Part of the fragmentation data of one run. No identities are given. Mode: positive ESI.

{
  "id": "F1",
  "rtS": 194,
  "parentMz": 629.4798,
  "peak_list": [[285.166, 14], [345.219, 10], [351.301, 6], [627.447, 17], [629.480, 1000]]
}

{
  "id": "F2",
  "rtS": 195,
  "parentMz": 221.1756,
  "peak_list": [[79.049, 347], [82.998, 533], [100.973, 392], [105.043, 1000], [120.086, 855], [175.099, 258], [179.111, 261], [185.131, 797], [205.151, 419]]
}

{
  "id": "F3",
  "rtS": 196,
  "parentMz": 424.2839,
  "peak_list": [[237.149, 436], [266.152, 87], [323.225, 1000], [341.237, 326], [359.248, 56], [378.278, 49], [383.246, 77], [424.283, 607]]
}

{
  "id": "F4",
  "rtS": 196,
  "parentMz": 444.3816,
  "peak_list": [[59.062, 1000], [309.210, 52], [310.213, 205], [323.226, 86], [324.228, 305], [328.223, 81], [342.240, 102], [384.250, 68], [427.381, 66], [444.381, 999]]
}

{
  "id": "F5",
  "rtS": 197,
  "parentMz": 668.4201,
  "peak_list": [[309.214, 170], [310.214, 87], [324.226, 84], [369.134, 790], [485.351, 104], [529.353, 394], [595.259, 84], [651.330, 193], [651.402, 107], [668.414, 1000]]
}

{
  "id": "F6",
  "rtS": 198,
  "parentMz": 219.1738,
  "peak_list": [[98.975, 370], [119.085, 32], [133.101, 42], [145.097, 25], [158.995, 27], [159.031, 84], [161.128, 26], [177.042, 27], [203.142, 253], [219.174, 1000]]
}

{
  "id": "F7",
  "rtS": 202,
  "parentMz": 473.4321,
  "peak_list": [[88.112, 1000], [353.236, 151], [413.267, 249], [455.342, 90], [473.431, 607]]
}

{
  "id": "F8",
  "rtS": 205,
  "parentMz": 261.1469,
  "peak_list": [[98.974, 1000], [99.979, 152], [127.075, 69], [140.001, 373], [141.004, 181], [159.032, 230], [159.999, 116], [160.034, 173], [200.970, 130], [201.063, 194]]
}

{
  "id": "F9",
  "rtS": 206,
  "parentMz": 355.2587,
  "peak_list": [[81.069, 23], [97.102, 25], [123.118, 14], [138.131, 30], [165.082, 33], [166.073, 33], [294.921, 33], [337.328, 24], [338.321, 18], [355.259, 1000]]
}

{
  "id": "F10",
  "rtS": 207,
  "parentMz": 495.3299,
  "peak_list": [[301.145, 47], [413.266, 343], [495.329, 1000]]
}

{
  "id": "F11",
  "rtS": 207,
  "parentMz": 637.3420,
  "peak_list": [[165.029, 27], [297.126, 21], [337.025, 19], [353.189, 109], [393.085, 31], [525.182, 42], [525.215, 35], [581.244, 196], [581.278, 163], [637.342, 1000]]
}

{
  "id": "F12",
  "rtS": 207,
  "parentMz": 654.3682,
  "peak_list": [[353.188, 54], [525.182, 41], [581.244, 152], [581.280, 76], [637.308, 749], [637.341, 1000]]
}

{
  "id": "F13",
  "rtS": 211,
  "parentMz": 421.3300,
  "peak_list": [[104.989, 19], [169.025, 32], [256.964, 69], [256.998, 97], [262.988, 40], [321.147, 44], [338.968, 85], [403.316, 25], [404.347, 56], [421.332, 1000]]
}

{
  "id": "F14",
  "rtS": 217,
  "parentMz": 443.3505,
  "peak_list": [[259.167, 288], [309.214, 253], [323.227, 1000], [341.235, 560], [357.012, 329], [379.334, 222], [383.251, 370], [407.355, 301], [425.341, 738], [425.374, 246]]
}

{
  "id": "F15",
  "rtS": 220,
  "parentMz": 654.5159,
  "peak_list": [[311.295, 592], [525.179, 49], [542.161, 94], [581.243, 269], [598.225, 226], [619.421, 51], [637.306, 563], [637.429, 59], [637.493, 187], [654.517, 1000]]
}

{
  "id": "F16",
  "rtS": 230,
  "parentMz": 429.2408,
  "peak_list": [[88.115, 19], [165.091, 23], [310.278, 20], [350.855, 10], [376.364, 10], [394.303, 11], [411.266, 11], [411.369, 27], [412.351, 11], [429.241, 1000]]
}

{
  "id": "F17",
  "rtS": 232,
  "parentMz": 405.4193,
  "peak_list": [[57.074, 5], [69.044, 11], [159.118, 7], [237.231, 59], [323.224, 19], [345.179, 10], [405.420, 1000]]
}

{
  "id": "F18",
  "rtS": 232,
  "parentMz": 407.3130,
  "peak_list": [[155.010, 14], [161.134, 16], [167.031, 10], [184.071, 15], [301.143, 8], [347.257, 9], [351.305, 9], [363.285, 89], [375.325, 9], [407.313, 1000]]
}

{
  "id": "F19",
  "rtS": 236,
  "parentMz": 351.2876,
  "peak_list": [[67.055, 10], [71.086, 7], [95.083, 9], [123.118, 13], [137.133, 10], [186.992, 20], [269.001, 19], [334.145, 21], [351.288, 1000]]
}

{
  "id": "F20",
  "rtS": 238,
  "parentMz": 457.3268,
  "peak_list": [[155.028, 31], [173.041, 28], [285.168, 42], [354.908, 14], [397.291, 189], [415.306, 41], [416.252, 15], [416.282, 12], [425.322, 20], [457.333, 1000]]
}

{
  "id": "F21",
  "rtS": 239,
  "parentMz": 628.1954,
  "peak_list": [[223.063, 222], [266.998, 119], [281.049, 168], [297.081, 81], [341.017, 124], [355.069, 845], [371.101, 1000], [429.089, 144], [445.121, 241], [628.196, 648]]
}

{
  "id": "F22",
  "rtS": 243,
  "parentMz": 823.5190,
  "peak_list": [[219.173, 47], [310.103, 197], [352.149, 159], [416.144, 22], [428.140, 26], [522.188, 94], [570.316, 65], [763.460, 24], [788.482, 27], [823.522, 1000]]
}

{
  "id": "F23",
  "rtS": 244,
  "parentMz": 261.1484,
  "peak_list": [[98.974, 1000], [99.980, 218], [140.000, 235], [141.005, 166], [149.022, 143], [158.994, 204], [159.033, 359], [159.999, 336], [160.041, 198], [201.065, 143]]
}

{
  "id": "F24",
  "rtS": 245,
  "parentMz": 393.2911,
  "peak_list": [[71.086, 42], [149.023, 1000], [150.026, 873], [151.028, 577], [167.033, 115], [168.037, 132], [169.038, 95], [280.162, 63], [281.165, 90], [393.292, 363]]
}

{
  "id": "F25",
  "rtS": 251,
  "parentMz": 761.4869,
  "peak_list": [[179.106, 45], [184.073, 50], [219.174, 774], [744.457, 78], [761.486, 1000]]
}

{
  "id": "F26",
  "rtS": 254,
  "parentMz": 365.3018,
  "peak_list": [[88.112, 31], [157.100, 7], [185.041, 47], [203.052, 110], [320.297, 11], [365.303, 1000]]
}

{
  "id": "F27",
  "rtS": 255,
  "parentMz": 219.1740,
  "peak_list": [[71.953, 46], [98.975, 513], [115.056, 62], [121.099, 45], [145.100, 64], [158.998, 65], [159.033, 219], [177.043, 76], [203.141, 279], [219.174, 1000]]
}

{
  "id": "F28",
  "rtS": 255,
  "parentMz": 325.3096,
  "peak_list": [[69.071, 271], [88.114, 121], [177.164, 50], [265.180, 91], [280.161, 453], [283.263, 126], [307.200, 65], [307.243, 98], [307.301, 131], [325.310, 1000]]
}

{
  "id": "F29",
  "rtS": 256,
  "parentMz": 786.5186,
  "peak_list": [[59.062, 30], [124.997, 17], [184.073, 407], [396.287, 20], [617.305, 37], [786.519, 1000]]
}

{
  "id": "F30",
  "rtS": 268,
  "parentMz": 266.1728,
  "peak_list": [[149.022, 622], [150.026, 732], [206.088, 80], [224.103, 35], [266.172, 1000]]
}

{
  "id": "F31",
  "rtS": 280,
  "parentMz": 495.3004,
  "peak_list": [[301.140, 30], [327.075, 23], [383.139, 18], [392.951, 31], [413.267, 154], [435.380, 23], [435.416, 20], [439.208, 36], [477.247, 27], [495.304, 1000]]
}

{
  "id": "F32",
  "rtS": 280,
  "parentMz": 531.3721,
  "peak_list": [[59.061, 97], [531.372, 1000]]
}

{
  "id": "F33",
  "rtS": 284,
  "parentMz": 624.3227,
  "peak_list": [[224.054, 20], [280.116, 18], [455.127, 27], [456.131, 22], [510.188, 18], [511.191, 85], [512.195, 118], [567.255, 46], [568.257, 117], [624.321, 1000]]
}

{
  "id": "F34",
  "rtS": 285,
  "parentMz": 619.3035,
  "peak_list": [[478.427, 1000]]
}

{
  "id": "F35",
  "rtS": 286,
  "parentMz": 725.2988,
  "peak_list": [[643.295, 1000], [684.238, 307], [725.297, 466]]
}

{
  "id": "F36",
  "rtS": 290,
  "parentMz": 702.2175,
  "peak_list": [[184.072, 159], [223.063, 147], [281.051, 147], [341.019, 237], [355.071, 627], [371.102, 626], [429.090, 424], [445.121, 467], [644.297, 148], [702.216, 1000]]
}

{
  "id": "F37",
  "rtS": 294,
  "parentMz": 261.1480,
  "peak_list": [[98.975, 1000], [99.977, 268], [116.986, 107], [140.002, 327], [141.004, 361], [158.992, 144], [159.032, 262], [159.998, 278], [160.037, 304], [201.058, 90]]
}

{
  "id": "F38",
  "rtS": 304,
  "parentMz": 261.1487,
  "peak_list": [[98.974, 1000], [99.978, 518], [140.001, 152], [141.004, 366], [158.929, 55], [158.994, 83], [159.032, 222], [160.038, 167], [178.010, 117]]
}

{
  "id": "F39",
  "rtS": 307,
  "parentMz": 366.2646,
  "peak_list": [[88.076, 46], [88.113, 1000], [284.296, 278]]
}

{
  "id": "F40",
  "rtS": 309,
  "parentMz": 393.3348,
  "peak_list": [[71.087, 20], [149.022, 219], [150.025, 192], [151.029, 149], [167.033, 41], [168.035, 54], [262.153, 14], [333.271, 18], [376.260, 44], [393.334, 1000]]
}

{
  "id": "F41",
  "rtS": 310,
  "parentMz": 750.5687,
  "peak_list": [[146.980, 63], [184.072, 267], [478.330, 23], [496.341, 66], [545.458, 105], [567.439, 430], [691.431, 459], [750.564, 1000]]
}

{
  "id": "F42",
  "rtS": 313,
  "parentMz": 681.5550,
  "peak_list": [[184.074, 17], [453.123, 14], [468.480, 19], [492.486, 14], [498.487, 183], [509.186, 15], [565.243, 19], [621.309, 35], [622.480, 294], [681.555, 1000]]
}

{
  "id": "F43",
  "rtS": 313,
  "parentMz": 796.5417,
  "peak_list": [[184.073, 26], [340.296, 20], [457.231, 14], [458.238, 18], [459.250, 15], [460.249, 16], [611.504, 32], [613.481, 108], [737.474, 112], [796.543, 1000]]
}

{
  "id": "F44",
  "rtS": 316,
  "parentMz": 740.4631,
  "peak_list": [[162.955, 41], [184.072, 61], [490.291, 23], [551.495, 35], [557.398, 18], [557.451, 34], [599.501, 70], [681.389, 218], [681.445, 171], [740.465, 1000]]
}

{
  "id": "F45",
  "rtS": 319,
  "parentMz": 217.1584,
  "peak_list": [[57.072, 42], [57.081, 52], [98.973, 95], [129.068, 39], [145.065, 38], [146.074, 50], [155.071, 34], [157.017, 117], [161.095, 205], [217.158, 1000]]
}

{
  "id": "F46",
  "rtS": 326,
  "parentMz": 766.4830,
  "peak_list": [[184.072, 54], [313.274, 32], [339.290, 21], [576.508, 26], [577.512, 36], [583.408, 22], [625.515, 71], [679.579, 17], [707.409, 190], [766.480, 1000]]
}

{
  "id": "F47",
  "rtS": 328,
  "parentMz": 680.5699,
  "peak_list": [[124.998, 12], [184.071, 238], [185.075, 135], [186.077, 110], [187.081, 16], [585.189, 10], [601.521, 10], [663.452, 26], [680.568, 1000]]
}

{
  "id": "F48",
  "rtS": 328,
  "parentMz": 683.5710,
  "peak_list": [[494.492, 42], [500.499, 165], [624.491, 345], [683.568, 1000]]
}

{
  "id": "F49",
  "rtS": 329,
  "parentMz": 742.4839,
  "peak_list": [[162.954, 31], [184.071, 83], [521.454, 23], [543.437, 11], [601.522, 23], [683.404, 236], [742.480, 1000]]
}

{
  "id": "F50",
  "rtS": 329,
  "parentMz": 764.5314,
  "peak_list": [[184.072, 69], [575.501, 448], [579.538, 102], [581.451, 92], [623.507, 95], [705.438, 66], [705.529, 65], [706.521, 43], [747.518, 70], [764.523, 1000]]
}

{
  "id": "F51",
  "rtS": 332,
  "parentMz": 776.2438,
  "peak_list": [[281.051, 135], [355.070, 343], [371.101, 369], [429.090, 186], [445.121, 223], [503.108, 124], [593.455, 301], [717.449, 285], [741.198, 159], [776.234, 1000]]
}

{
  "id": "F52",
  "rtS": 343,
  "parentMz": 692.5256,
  "peak_list": [[184.073, 1000], [185.076, 99], [692.531, 880]]
}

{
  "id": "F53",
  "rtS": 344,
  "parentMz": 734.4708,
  "peak_list": [[184.072, 1000], [185.076, 243], [186.077, 292], [187.081, 82], [549.486, 549], [571.466, 47], [593.453, 202], [593.486, 44], [691.440, 68], [734.476, 448]]
}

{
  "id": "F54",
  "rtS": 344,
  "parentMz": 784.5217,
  "peak_list": [[184.073, 94], [207.998, 123], [219.175, 18], [313.274, 18], [577.521, 56], [599.503, 116], [643.472, 50], [643.530, 25], [741.447, 30], [784.510, 1000]]
}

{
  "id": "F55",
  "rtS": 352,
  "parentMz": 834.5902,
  "peak_list": [[184.072, 240], [563.359, 52], [632.433, 16], [647.452, 63], [649.520, 55], [675.450, 25], [676.457, 96], [692.456, 32], [752.522, 17], [834.588, 1000]]
}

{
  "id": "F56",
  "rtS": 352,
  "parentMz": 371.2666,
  "peak_list": [[129.054, 128], [147.064, 73], [162.946, 380], [240.030, 70], [241.183, 76], [259.191, 79], [264.268, 247], [362.261, 463], [362.760, 117], [371.267, 1000]]
}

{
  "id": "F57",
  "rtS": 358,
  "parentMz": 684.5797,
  "peak_list": [[199.132, 54], [215.126, 54], [230.138, 45], [283.262, 241], [426.358, 70], [482.417, 42], [497.439, 46], [526.448, 82], [542.441, 98], [684.580, 1000]]
}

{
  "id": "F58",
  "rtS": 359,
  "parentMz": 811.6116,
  "peak_list": [[184.073, 305], [207.997, 165], [604.540, 66], [626.521, 201], [627.536, 530], [670.489, 196], [729.524, 86], [753.523, 79], [768.469, 112], [811.601, 1000]]
}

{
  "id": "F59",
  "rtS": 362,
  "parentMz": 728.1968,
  "peak_list": [[146.981, 227], [523.473, 333], [545.456, 650], [669.449, 1000], [726.179, 50]]
}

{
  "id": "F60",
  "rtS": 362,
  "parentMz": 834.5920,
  "peak_list": [[184.072, 313], [207.997, 164], [262.050, 45], [563.359, 85], [627.536, 60], [647.453, 77], [649.517, 213], [676.456, 83], [747.495, 55], [834.584, 1000]]
}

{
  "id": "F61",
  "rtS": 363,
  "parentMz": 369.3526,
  "peak_list": [[95.086, 66], [109.101, 60], [133.101, 57], [135.117, 87], [147.117, 174], [149.132, 57], [161.133, 158], [175.148, 68], [243.212, 54], [369.355, 1000]]
}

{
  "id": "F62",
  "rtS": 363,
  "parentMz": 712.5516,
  "peak_list": [[166.063, 28], [184.074, 312], [523.475, 142], [529.489, 29], [529.536, 31], [571.476, 79], [653.476, 78], [653.527, 52], [706.543, 44], [712.550, 1000]]
}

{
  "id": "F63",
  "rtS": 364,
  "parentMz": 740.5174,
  "peak_list": [[184.073, 96], [535.471, 78], [557.453, 155], [557.511, 295], [599.504, 1000], [681.449, 223], [681.503, 521]]
}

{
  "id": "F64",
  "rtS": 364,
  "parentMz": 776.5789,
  "peak_list": [[184.073, 141], [591.537, 765], [635.507, 1000], [776.581, 624]]
}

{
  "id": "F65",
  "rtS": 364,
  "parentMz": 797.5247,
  "peak_list": [[184.072, 200], [185.075, 55], [186.077, 49], [511.357, 18], [737.400, 22], [737.455, 22], [738.443, 138], [739.569, 44], [754.555, 15], [797.525, 1000]]
}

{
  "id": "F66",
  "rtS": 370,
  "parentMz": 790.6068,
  "peak_list": [[184.072, 288], [603.533, 44], [604.541, 54], [605.542, 327], [649.518, 354], [732.556, 1000], [790.597, 650]]
}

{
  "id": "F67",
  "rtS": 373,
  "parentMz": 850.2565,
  "peak_list": [[281.052, 82], [341.018, 97], [355.070, 408], [371.103, 345], [429.091, 170], [445.120, 192], [651.535, 72], [665.555, 366], [815.218, 133], [850.254, 1000]]
}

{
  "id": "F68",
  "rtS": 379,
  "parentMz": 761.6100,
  "peak_list": [[184.073, 1000], [185.076, 463], [186.077, 340], [187.080, 48], [759.128, 46]]
}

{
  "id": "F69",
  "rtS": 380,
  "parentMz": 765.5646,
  "peak_list": [[579.536, 121], [580.541, 1000], [623.505, 76], [624.509, 939]]
}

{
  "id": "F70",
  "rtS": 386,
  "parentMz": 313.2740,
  "peak_list": [[71.087, 50], [91.053, 764], [149.022, 992], [205.085, 140], [253.219, 81], [313.273, 1000]]
}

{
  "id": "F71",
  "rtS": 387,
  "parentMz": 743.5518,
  "peak_list": [[184.072, 157], [600.508, 54], [601.518, 94], [602.525, 1000], [743.544, 839]]
}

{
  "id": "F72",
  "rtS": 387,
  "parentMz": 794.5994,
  "peak_list": [[184.072, 71], [605.553, 1000], [625.520, 130], [649.523, 103], [653.543, 81], [777.565, 59]]
}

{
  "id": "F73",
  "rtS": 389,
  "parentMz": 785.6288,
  "peak_list": [[124.999, 64], [184.073, 1000], [185.075, 422], [783.061, 104]]
}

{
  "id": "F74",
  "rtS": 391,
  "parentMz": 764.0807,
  "peak_list": [[579.537, 1000], [623.504, 238], [721.482, 73]]
}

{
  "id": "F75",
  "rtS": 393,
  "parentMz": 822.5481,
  "peak_list": [[162.955, 72], [184.072, 1000], [185.074, 43], [639.480, 63], [763.471, 837], [819.967, 43]]
}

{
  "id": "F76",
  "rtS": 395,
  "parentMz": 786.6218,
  "peak_list": [[184.073, 1000], [185.076, 402], [186.077, 159], [784.064, 56]]
}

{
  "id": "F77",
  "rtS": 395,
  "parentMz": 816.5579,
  "peak_list": [[184.073, 41], [631.568, 415], [675.538, 897], [816.564, 1000]]
}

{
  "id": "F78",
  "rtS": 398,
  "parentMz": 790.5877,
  "peak_list": [[605.553, 1000], [649.521, 344]]
}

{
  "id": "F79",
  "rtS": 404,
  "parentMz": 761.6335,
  "peak_list": [[125.000, 87], [184.073, 1000], [184.957, 91], [185.075, 301], [759.144, 134]]
}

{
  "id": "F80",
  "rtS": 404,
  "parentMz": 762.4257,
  "peak_list": [[125.000, 64], [184.073, 1000], [185.075, 555], [186.077, 313], [760.142, 88]]
}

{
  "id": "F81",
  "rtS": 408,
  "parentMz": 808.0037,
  "peak_list": [[146.981, 122], [184.073, 152], [603.537, 226], [625.518, 824], [749.511, 1000]]
}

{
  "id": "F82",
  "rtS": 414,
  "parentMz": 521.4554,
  "peak_list": [[95.085, 13], [252.267, 17], [253.273, 17], [264.269, 167], [265.272, 199], [282.279, 28], [283.282, 21], [491.500, 17], [503.503, 43], [521.458, 1000]]
}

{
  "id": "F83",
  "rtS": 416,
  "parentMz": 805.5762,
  "peak_list": [[184.073, 75], [445.274, 25], [504.347, 214], [505.350, 37], [577.520, 38], [603.537, 62], [604.539, 29], [664.448, 62], [746.558, 29], [805.578, 1000]]
}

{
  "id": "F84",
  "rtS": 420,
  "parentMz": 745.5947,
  "peak_list": [[603.536, 128], [604.539, 1000]]
}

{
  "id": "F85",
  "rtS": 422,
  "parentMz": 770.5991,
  "peak_list": [[341.306, 44], [342.310, 58], [627.537, 95], [628.541, 137], [629.546, 1000]]
}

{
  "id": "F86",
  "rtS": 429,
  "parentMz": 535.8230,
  "peak_list": [[252.268, 114], [253.271, 109], [264.268, 937], [265.272, 1000], [282.279, 157], [283.283, 174], [505.518, 78], [517.520, 241]]
}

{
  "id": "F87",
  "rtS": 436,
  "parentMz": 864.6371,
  "peak_list": [[184.072, 142], [185.076, 15], [262.048, 6], [603.535, 15], [762.599, 8], [763.605, 31], [782.571, 20], [864.648, 1000]]
}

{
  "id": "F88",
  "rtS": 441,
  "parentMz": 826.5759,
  "peak_list": [[125.000, 16], [162.955, 36], [184.072, 388], [198.089, 18], [605.553, 23], [767.503, 313], [788.618, 63], [826.582, 1000]]
}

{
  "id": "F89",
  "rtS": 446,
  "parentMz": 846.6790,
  "peak_list": [[184.073, 224], [705.584, 1000], [786.521, 54], [788.619, 943], [814.635, 51], [846.672, 166]]
}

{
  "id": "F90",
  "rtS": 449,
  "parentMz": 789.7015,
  "peak_list": [[124.999, 44], [184.073, 1000], [185.076, 330], [787.082, 79]]
}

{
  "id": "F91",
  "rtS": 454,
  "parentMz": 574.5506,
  "peak_list": [[250.253, 55], [262.253, 384], [264.269, 72], [280.261, 77], [290.282, 116], [299.262, 19], [539.503, 137], [556.544, 179], [572.686, 47], [574.559, 1000]]
}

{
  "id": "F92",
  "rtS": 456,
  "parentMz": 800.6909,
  "peak_list": [[184.073, 1000], [185.076, 120], [658.585, 53], [659.591, 343]]
}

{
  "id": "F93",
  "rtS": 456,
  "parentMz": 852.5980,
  "peak_list": [[162.955, 14], [184.072, 102], [638.586, 16], [669.527, 17], [792.523, 7], [793.519, 154], [793.571, 18], [821.642, 7], [849.837, 10], [852.594, 1000]]
}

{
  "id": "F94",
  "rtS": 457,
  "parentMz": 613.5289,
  "peak_list": [[264.269, 156], [265.272, 122], [312.262, 106], [313.264, 100], [314.267, 114], [340.291, 210], [341.297, 319], [342.299, 163], [578.514, 1000], [596.523, 93]]
}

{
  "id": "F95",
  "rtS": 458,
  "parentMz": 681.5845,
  "peak_list": [[439.207, 40], [440.210, 50], [495.270, 117], [496.273, 200], [551.333, 91], [552.337, 273], [607.397, 60], [608.399, 397], [664.461, 1000], [681.586, 60]]
}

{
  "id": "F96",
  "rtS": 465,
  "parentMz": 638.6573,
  "peak_list": [[311.292, 94], [337.275, 91], [338.277, 183], [339.288, 382], [340.293, 457], [341.296, 337], [565.568, 85], [603.528, 1000], [621.539, 215], [638.656, 172]]
}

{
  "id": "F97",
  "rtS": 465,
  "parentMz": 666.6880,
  "peak_list": [[102.129, 498], [282.278, 322], [283.263, 127], [309.282, 134], [310.310, 220], [311.293, 151], [327.341, 147], [565.567, 981], [610.406, 188], [666.691, 1000]]
}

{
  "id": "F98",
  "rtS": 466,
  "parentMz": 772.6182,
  "peak_list": [[184.073, 208], [613.616, 9], [631.568, 166], [631.627, 19], [770.150, 10], [772.624, 1000]]
}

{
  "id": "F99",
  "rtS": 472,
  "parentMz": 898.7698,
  "peak_list": [[86.097, 38], [198.087, 24], [652.600, 150], [713.640, 30], [776.596, 109], [813.619, 26], [827.703, 34], [835.672, 51], [838.630, 18], [898.776, 1000]]
}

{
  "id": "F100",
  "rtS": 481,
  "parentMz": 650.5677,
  "peak_list": [[284.294, 121], [313.273, 94], [327.290, 316], [339.290, 203], [351.290, 82], [615.538, 714], [632.635, 1000], [633.545, 239], [643.530, 379], [650.575, 498]]
}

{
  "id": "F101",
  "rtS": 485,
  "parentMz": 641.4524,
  "peak_list": [[339.288, 88], [340.293, 203], [341.296, 239], [342.298, 115], [604.538, 42], [605.542, 56], [606.546, 1000], [624.553, 59]]
}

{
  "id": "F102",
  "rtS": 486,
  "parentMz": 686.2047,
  "peak_list": [[221.083, 30], [341.019, 63], [343.017, 75], [355.070, 46], [356.071, 37], [357.068, 49], [429.088, 79], [430.090, 61], [431.088, 147], [686.203, 1000]]
}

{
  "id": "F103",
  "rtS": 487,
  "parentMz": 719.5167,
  "peak_list": [[321.210, 407], [339.220, 115], [347.226, 30], [377.235, 58], [659.494, 627], [719.518, 1000]]
}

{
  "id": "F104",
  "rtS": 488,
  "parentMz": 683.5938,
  "peak_list": [[221.086, 27], [341.017, 36], [345.177, 21], [355.068, 27], [397.367, 100], [429.090, 70], [579.531, 31], [601.519, 22], [666.461, 31], [683.598, 1000]]
}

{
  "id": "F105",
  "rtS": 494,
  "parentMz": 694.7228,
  "peak_list": [[102.128, 328], [309.279, 25], [309.326, 29], [310.310, 65], [311.294, 34], [327.336, 38], [579.534, 486], [593.599, 355], [694.721, 1000]]
}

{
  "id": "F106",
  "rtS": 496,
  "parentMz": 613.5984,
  "peak_list": [[311.343, 47], [313.275, 232], [314.276, 250], [339.290, 201], [340.289, 228], [496.546, 51], [578.522, 1000], [596.613, 304], [599.602, 282], [613.597, 230]]
}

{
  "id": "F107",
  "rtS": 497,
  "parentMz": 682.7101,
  "peak_list": [[88.113, 163], [89.116, 32], [311.292, 29], [553.329, 50], [595.616, 59], [609.398, 45], [664.660, 81], [665.464, 258], [665.484, 43], [682.711, 1000]]
}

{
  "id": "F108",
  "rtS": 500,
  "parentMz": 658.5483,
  "peak_list": [[264.267, 24], [280.301, 10], [292.301, 69], [310.311, 7], [459.291, 5], [628.645, 6], [640.645, 21], [656.438, 10], [658.549, 1000]]
}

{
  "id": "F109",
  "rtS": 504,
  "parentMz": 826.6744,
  "peak_list": [[184.073, 288], [397.368, 95], [643.616, 56], [685.614, 1000], [767.493, 105], [767.586, 76], [767.613, 73], [783.572, 59]]
}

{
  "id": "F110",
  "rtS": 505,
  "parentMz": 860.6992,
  "peak_list": [[632.639, 7], [654.620, 154], [757.581, 10], [778.614, 137], [800.444, 12], [800.503, 9], [801.548, 15], [837.683, 55], [837.719, 8], [860.696, 1000]]
}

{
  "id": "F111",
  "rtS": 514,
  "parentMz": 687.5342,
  "peak_list": [[669.584, 9], [687.536, 1000]]
}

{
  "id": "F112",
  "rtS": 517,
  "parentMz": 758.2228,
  "peak_list": [[184.073, 122], [221.084, 33], [281.051, 149], [299.062, 34], [341.019, 73], [355.071, 55], [415.038, 58], [429.090, 91], [503.109, 131], [758.226, 1000]]
}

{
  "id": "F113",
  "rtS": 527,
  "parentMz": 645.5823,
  "peak_list": [[135.117, 24], [262.252, 16], [276.269, 27], [277.271, 29], [278.280, 27], [279.292, 22], [525.906, 54], [627.624, 35], [643.517, 41], [645.582, 1000]]
}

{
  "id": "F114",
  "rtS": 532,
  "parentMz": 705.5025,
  "peak_list": [[137.135, 6], [184.073, 57], [319.224, 7], [435.247, 11], [453.217, 63], [579.360, 104], [647.560, 26], [703.243, 15], [703.314, 10], [705.505, 1000]]
}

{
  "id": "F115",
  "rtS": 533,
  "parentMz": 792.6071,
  "peak_list": [[88.112, 72], [493.389, 21], [603.534, 30], [606.560, 11], [607.563, 29], [651.537, 100], [732.538, 20], [732.587, 23], [775.709, 24], [792.610, 1000]]
}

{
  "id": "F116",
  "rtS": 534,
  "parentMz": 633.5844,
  "peak_list": [[252.268, 99], [253.271, 66], [264.268, 1000], [265.272, 798], [282.279, 157], [283.282, 124], [603.629, 84], [615.628, 383]]
}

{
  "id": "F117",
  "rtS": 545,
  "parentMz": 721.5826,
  "peak_list": [[347.294, 5], [397.276, 128], [451.224, 18], [580.538, 20], [686.620, 54], [686.642, 24], [704.557, 8], [704.632, 9], [719.283, 12], [721.580, 1000]]
}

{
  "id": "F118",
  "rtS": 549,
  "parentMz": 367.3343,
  "peak_list": [[88.112, 874], [89.115, 317], [145.099, 51], [147.115, 48], [159.116, 63], [173.130, 37], [213.162, 42], [322.311, 57], [367.335, 1000]]
}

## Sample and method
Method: QTOF positive mode
Run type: pooled QC
Project: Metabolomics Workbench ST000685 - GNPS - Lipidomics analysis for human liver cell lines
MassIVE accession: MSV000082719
